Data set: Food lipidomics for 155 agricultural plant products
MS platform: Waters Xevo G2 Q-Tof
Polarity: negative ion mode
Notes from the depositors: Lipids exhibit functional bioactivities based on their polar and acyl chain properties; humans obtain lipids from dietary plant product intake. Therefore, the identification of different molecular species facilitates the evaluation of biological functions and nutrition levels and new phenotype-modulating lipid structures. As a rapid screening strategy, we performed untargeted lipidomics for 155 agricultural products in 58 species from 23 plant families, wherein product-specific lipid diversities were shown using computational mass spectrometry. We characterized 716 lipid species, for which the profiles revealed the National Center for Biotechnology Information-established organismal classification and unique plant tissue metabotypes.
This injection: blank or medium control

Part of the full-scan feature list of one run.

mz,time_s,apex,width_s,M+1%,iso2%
158.974,260,1.7e2,4,-,-
106.043,261,2.1e2,2,-,-
671.472,261,1.2e2,2,-,-
195.814,261,3.0e2,2,-,-
160.842,261,1.9e2,2,-,-
118.038,261,8.2e1,2,-,-
187.862,261,2.6e2,2,-,-
164.837,261,1.3e2,1,-,-
257.822,262,2.8e2,2,-,-
181.934,262,1.7e2,1,-,-
137.032,262,1.1e2,1,-,-
255.820,262,3.6e2,2,-,-
318.716,262,2.5e2,2,-,-
245.896,262,2.2e2,1,-,-
297.869,262,1.3e2,2,-,-
111.010,263,3.1e2,2,-,-
320.723,263,2.6e2,2,-,-
160.838,263,1.7e2,2,-,-
146.878,263,2.2e2,1,-,-
181.939,263,1.7e2,1,-,-
191.020,264,2.7e2,3,-,-
263.890,264,1.3e2,3,-,-
159.977,264,1.1e2,2,-,-
144.879,264,3.3e2,2,-,-
123.055,264,1.6e2,4,-,-
158.978,264,1.5e2,1,-,-
197.902,264,1.2e2,1,-,-
167.878,264,1.0e2,3,-,-
100.934,265,3.9e2,2,-,-
138.020,265,1.2e2,2,-,-
150.066,265,2.7e2,2,-,-
261.891,265,2.0e2,2,-,-
142.884,265,1.6e2,3,-,-
216.878,265,8.5e1,2,-,-
116.029,266,2.4e2,1,-,-
695.476,266,1.4e2,2,-,-
225.928,266,1.4e2,2,-,-
130.040,266,8.6e1,2,-,-
121.043,266,2.0e2,4,-,-
146.878,266,9.1e1,2,-,-
